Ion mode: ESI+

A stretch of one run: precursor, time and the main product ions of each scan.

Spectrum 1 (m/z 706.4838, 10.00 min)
m_z <- c(706.4829, 247.8277, 704.8256, 704.1727, 351.2244, 554.3882, 641.4256, 545.4012, 273.1918, 222.1256)
i <- c(100, 4, 3, 3, 3, 3, 2, 2, 2, 2)

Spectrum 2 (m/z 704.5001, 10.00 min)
m_z <- c(704.4929, 117.0904, 447.2906, 273.1922, 641.8427, 690.5884, 186.1169, 563.3735, 661.4653, 633.4291)
i <- c(100, 48, 41, 40, 39, 34, 32, 31, 31, 30)

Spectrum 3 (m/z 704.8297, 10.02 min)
m_z <- c(305.8658, 701.4899, 702.4919, 607.0356, 135.1082, 505.3398, 302.2069, 691.4442, 287.1880, 363.9051)
i <- c(100, 95, 86, 82, 79, 77, 66, 66, 64, 64)

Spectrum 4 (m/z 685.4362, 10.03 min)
m_z <- c(685.4370, 117.0882, 683.3063, 682.4634, 497.3718, 295.1128, 108.0816, 681.9734, 203.0486, 191.1302)
i <- c(100, 1, 1, 1, 1, 1, 1, 1, 1, 1)

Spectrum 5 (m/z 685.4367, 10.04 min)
m_z <- c(685.4368, 681.9703, 665.4698)
i <- c(100, 1, 1)

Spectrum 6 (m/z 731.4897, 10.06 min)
m_z <- c(686.4391, 687.4415, 729.4803, 688.4440, 496.2655, 706.1469, 729.5302, 495.2699, 731.4794, 706.4750)
i <- c(100, 88, 28, 26, 17, 17, 15, 14, 12, 12)

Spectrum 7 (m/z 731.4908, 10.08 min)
m_z <- c(687.4448, 729.4914, 686.4377, 688.4410, 731.4999, 706.4871, 691.4203, 547.2997, 706.8887, 706.1404)
i <- c(100, 70, 66, 20, 14, 12, 9, 7, 7, 7)

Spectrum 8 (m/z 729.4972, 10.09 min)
m_z <- c(685.4371, 686.4387, 729.4948, 687.4402, 726.5016, 688.4462, 706.8141, 706.4874, 685.5165, 706.1556)
i <- c(100, 62, 14, 13, 4, 4, 4, 3, 3, 2)

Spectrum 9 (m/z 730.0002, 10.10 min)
m_z <- c(685.4323, 686.4419, 729.9946, 687.4470, 706.1698, 726.4796, 688.4371, 727.5217, 706.8160, 706.4911)
i <- c(100, 82, 42, 20, 10, 9, 8, 8, 8, 7)

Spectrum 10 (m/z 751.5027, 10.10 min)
m_z <- c(751.5020, 749.4998, 749.8320, 529.6398, 554.3658, 124.0761, 498.0373, 85.0635, 303.1592, 521.2947)
i <- c(100, 31, 23, 15, 14, 13, 13, 13, 13, 13)

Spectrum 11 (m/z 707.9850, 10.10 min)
m_z <- c(706.4832, 706.1489, 707.9787, 705.4708, 332.2326, 217.1054, 364.2503, 705.5402, 706.2507, 214.1370)
i <- c(100, 89, 12, 5, 3, 3, 3, 3, 3, 3)

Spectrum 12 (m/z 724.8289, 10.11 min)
m_z <- c(685.4344, 686.4412, 724.8288, 687.4448, 706.1472, 663.4670, 721.4915, 285.8617, 723.1609, 387.2267)
i <- c(100, 51, 23, 10, 5, 5, 5, 4, 4, 4)

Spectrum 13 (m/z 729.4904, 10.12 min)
m_z <- c(685.4343, 686.4413, 729.5003, 725.8293, 726.1616, 687.4351, 706.4782, 688.4432, 726.8374, 725.4876)
i <- c(100, 55, 40, 32, 15, 15, 10, 9, 8, 8)

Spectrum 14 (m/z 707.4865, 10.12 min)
m_z <- c(707.4833, 87.0440, 705.5407, 233.1532, 487.3312, 423.2747, 302.2068, 117.0923, 421.0044, 247.8232)
i <- c(100, 14, 11, 9, 9, 8, 8, 8, 7, 7)

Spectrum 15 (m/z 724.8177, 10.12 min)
m_z <- c(685.4362, 686.4478, 724.8228, 663.4504, 309.2781, 706.8433, 706.1600, 687.4353, 496.2685, 706.4837)
i <- c(100, 36, 27, 13, 7, 6, 6, 5, 5, 5)

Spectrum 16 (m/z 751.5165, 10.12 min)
m_z <- c(751.5088, 749.5248, 685.4098, 736.5541, 741.0060, 749.8289, 748.5421, 726.1619, 634.7650, 706.1668)
i <- c(100, 36, 14, 13, 13, 12, 12, 11, 11, 11)

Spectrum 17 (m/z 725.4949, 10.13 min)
m_z <- c(685.4306, 725.4886, 686.4363, 706.4927, 706.1586, 309.2813, 723.8226, 663.4453, 706.8323, 215.1406)
i <- c(100, 53, 43, 11, 9, 7, 6, 6, 6, 5)

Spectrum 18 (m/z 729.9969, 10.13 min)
m_z <- c(685.4399, 686.4401, 729.9958, 687.4496, 725.8273, 726.5189, 726.4752, 706.5316, 725.8985, 706.1755)
i <- c(100, 86, 70, 27, 18, 18, 11, 9, 9, 8)

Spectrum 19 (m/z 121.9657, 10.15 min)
m_z <- c(121.9659, 103.9536, 98.9472)
i <- c(100, 5, 4)

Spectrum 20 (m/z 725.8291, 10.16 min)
m_z <- c(725.8304, 685.4331, 686.4385, 687.4572, 663.4520, 723.8397, 723.9926, 558.9886, 699.9133, 335.1390)
i <- c(100, 93, 49, 21, 18, 15, 14, 13, 13, 12)

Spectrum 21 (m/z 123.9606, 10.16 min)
m_z <- c(123.9630, 83.0604, 97.0723)
i <- c(100, 11, 9)

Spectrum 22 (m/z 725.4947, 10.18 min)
m_z <- c(725.4944, 685.4351, 686.4333, 723.8445, 706.8180, 723.1656, 687.4396, 115.0742, 273.1890, 372.9113)
i <- c(100, 53, 22, 16, 12, 9, 8, 8, 7, 6)

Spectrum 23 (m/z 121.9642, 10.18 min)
m_z <- c(121.9647, 94.0650)
i <- c(100, 4)

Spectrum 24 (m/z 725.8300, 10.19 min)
m_z <- c(725.8282, 685.4271, 686.4410, 706.4851, 267.1737, 706.8113, 723.8272, 115.0734, 672.4565, 724.1746)
i <- c(100, 33, 24, 7, 5, 4, 4, 4, 4, 4)

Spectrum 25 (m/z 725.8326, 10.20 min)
m_z <- c(725.8287, 685.4354, 686.4407, 273.1867, 525.3510, 687.4514, 186.1248, 331.2063, 723.4767, 285.8520)
i <- c(100, 15, 12, 8, 5, 5, 5, 5, 4, 4)

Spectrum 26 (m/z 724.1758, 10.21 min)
m_z <- c(685.4274, 686.4440, 186.1175, 447.3006, 706.4838, 266.9829, 479.2068, 517.2595, 665.4504, 695.4761)
i <- c(100, 74, 45, 37, 36, 29, 25, 24, 24, 24)

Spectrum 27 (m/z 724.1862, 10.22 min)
m_z <- c(685.4297, 247.8239, 686.4814, 706.5130, 686.4338, 405.7717, 175.1393, 488.3262, 703.4509, 313.2167)
i <- c(100, 22, 18, 18, 17, 15, 15, 14, 14, 14)

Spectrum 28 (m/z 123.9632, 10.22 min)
m_z <- c(123.9634, 83.0598, 84.0561, 104.9463)
i <- c(100, 59, 8, 7)

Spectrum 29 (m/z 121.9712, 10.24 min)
m_z <- c(103.9537)
i <- c(100)

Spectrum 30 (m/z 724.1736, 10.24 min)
m_z <- c(686.4423, 685.4365, 233.1728, 722.5167, 157.1011, 186.1245, 302.2098, 700.4291, 626.5408, 721.4990)
i <- c(100, 88, 34, 30, 29, 29, 27, 25, 24, 24)

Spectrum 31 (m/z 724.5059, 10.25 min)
m_z <- c(685.4392, 686.4432, 273.1920, 724.4967, 718.1806, 670.4565, 117.0904, 137.1078, 378.9073, 629.3273)
i <- c(100, 40, 33, 30, 29, 27, 24, 23, 23, 23)

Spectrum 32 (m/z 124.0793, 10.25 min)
m_z <- c(83.0607, 116.9694, 121.9630, 80.0430, 105.9149)
i <- c(100, 84, 63, 47, 42)

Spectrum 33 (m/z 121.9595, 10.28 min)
m_z <- c(103.9582)
i <- c(100)

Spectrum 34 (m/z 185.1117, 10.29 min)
m_z <- c(185.1138, 114.9563, 161.9691, 140.9963, 117.9797, 143.9600, 116.9730, 179.9808, 132.9648, 115.9630)
i <- c(100, 34, 33, 16, 14, 12, 10, 10, 9, 8)

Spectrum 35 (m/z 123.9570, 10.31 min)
m_z <- c(83.0608, 82.0649, 115.9653)
i <- c(100, 74, 51)

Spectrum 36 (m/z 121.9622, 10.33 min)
m_z <- c(121.9649, 103.9572, 80.9394)
i <- c(100, 3, 2)

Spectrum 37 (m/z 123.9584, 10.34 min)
m_z <- c(83.0606, 107.0589, 121.9716, 110.9442, 116.9694, 98.9500)
i <- c(100, 69, 65, 48, 42, 35)

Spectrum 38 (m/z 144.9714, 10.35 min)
m_z <- c(121.9652, 131.9606, 123.9624, 122.9692, 132.9662, 133.9601)
i <- c(100, 37, 5, 2, 1, 1)

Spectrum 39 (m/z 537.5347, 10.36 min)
m_z <- c(537.5363, 282.2800, 299.3044, 283.2799, 281.2929, 123.0418, 311.3106, 438.3058, 358.2337, 499.0851)
i <- c(100, 97, 38, 21, 14, 9, 9, 8, 7, 7)

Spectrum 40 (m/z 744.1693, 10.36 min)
m_z <- c(744.1725, 725.4927, 543.9362, 305.2010, 726.1588, 567.1364, 621.7621, 266.8356, 285.8529, 487.0219)
i <- c(100, 20, 20, 19, 18, 17, 17, 16, 16, 16)

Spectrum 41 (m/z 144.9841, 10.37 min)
m_z <- c(121.9653, 131.9609, 144.9808, 123.9628, 133.9579, 132.9647, 122.9669)
i <- c(100, 33, 29, 5, 2, 1, 1)

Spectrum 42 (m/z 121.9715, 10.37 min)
m_z <- c(121.9652, 122.0673, 122.0933)
i <- c(100, 3, 3)

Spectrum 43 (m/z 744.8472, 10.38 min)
m_z <- c(744.8464, 725.4887, 575.9525, 726.1602, 725.8329, 228.1473, 350.2268, 725.7238, 479.2038, 267.1763)
i <- c(100, 20, 17, 14, 12, 11, 11, 11, 10, 10)

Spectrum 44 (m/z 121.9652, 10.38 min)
m_z <- c(121.9650, 122.0701, 122.0922)
i <- c(100, 6, 5)

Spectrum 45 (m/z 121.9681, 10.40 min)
m_z <- c(121.9650, 121.0760, 122.0695)
i <- c(100, 6, 2)

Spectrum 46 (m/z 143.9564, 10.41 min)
m_z <- c(121.9653, 131.9604, 103.9549, 123.9621)
i <- c(100, 26, 3, 1)

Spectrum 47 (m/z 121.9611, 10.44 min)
m_z <- c(121.9648, 103.9538, 94.0624)
i <- c(100, 3, 2)

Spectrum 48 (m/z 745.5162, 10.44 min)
m_z <- c(745.5117, 641.4191, 743.8719, 743.5432, 726.1675, 742.5710, 722.4422, 611.4084, 742.9932, 444.9518)
i <- c(100, 20, 20, 17, 17, 15, 14, 13, 13, 12)

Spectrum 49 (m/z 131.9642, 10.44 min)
m_z <- c(121.9654, 131.9612, 86.0952, 108.9139, 122.9675)
i <- c(100, 41, 6, 4, 4)

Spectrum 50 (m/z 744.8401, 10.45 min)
m_z <- c(744.8434, 743.1823, 742.5037, 726.1664, 325.2134, 228.1444, 248.8291, 741.8514, 117.0895, 186.1201)
i <- c(100, 10, 10, 9, 8, 6, 5, 4, 4, 4)

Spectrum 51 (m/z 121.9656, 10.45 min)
m_z <- c(121.9663, 118.9421, 100.9461, 113.9527)
i <- c(100, 3, 3, 3)

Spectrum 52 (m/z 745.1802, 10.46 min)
m_z <- c(745.1748, 725.8279, 743.5207, 391.2977, 100.0837, 711.6290, 742.5270, 267.1653, 743.0285, 389.2616)
i <- c(100, 9, 7, 4, 4, 4, 4, 4, 4, 3)

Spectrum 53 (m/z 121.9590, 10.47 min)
m_z <- c(98.9535, 98.9330)
i <- c(100, 79)

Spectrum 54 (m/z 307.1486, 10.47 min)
m_z <- c(305.1578, 90.9766, 263.1237, 227.9995, 254.8985, 248.1665, 249.1046, 289.1062, 192.0979, 245.0764)
i <- c(100, 4, 3, 2, 2, 2, 2, 2, 2, 2)

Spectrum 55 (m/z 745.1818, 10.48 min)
m_z <- c(745.1786, 743.5385, 253.1674, 725.8201, 743.1851, 742.5322, 273.1808, 743.3986, 367.1802, 495.3188)
i <- c(100, 11, 8, 7, 7, 6, 5, 5, 5, 5)

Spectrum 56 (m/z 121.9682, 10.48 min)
m_z <- c(121.9654, 96.0820, 98.9438)
i <- c(100, 4, 2)

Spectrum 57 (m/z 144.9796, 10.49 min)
m_z <- c(121.9651, 144.9814, 131.9604, 123.9640, 132.9595, 103.9542, 122.9680)
i <- c(100, 45, 28, 3, 2, 1, 1)

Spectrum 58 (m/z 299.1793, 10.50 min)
m_z <- c(299.1804, 283.1688, 80.9461, 81.0362, 184.8920, 258.1673, 253.1692, 238.1842, 211.1215, 279.2387)
i <- c(100, 13, 12, 8, 8, 7, 7, 6, 6, 6)

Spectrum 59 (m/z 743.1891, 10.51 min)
m_z <- c(503.3289, 740.5053, 447.2778, 175.1317, 302.2064, 505.5171, 741.0292, 389.2452, 728.5128, 654.0941)
i <- c(100, 98, 78, 74, 74, 74, 74, 70, 69, 61)
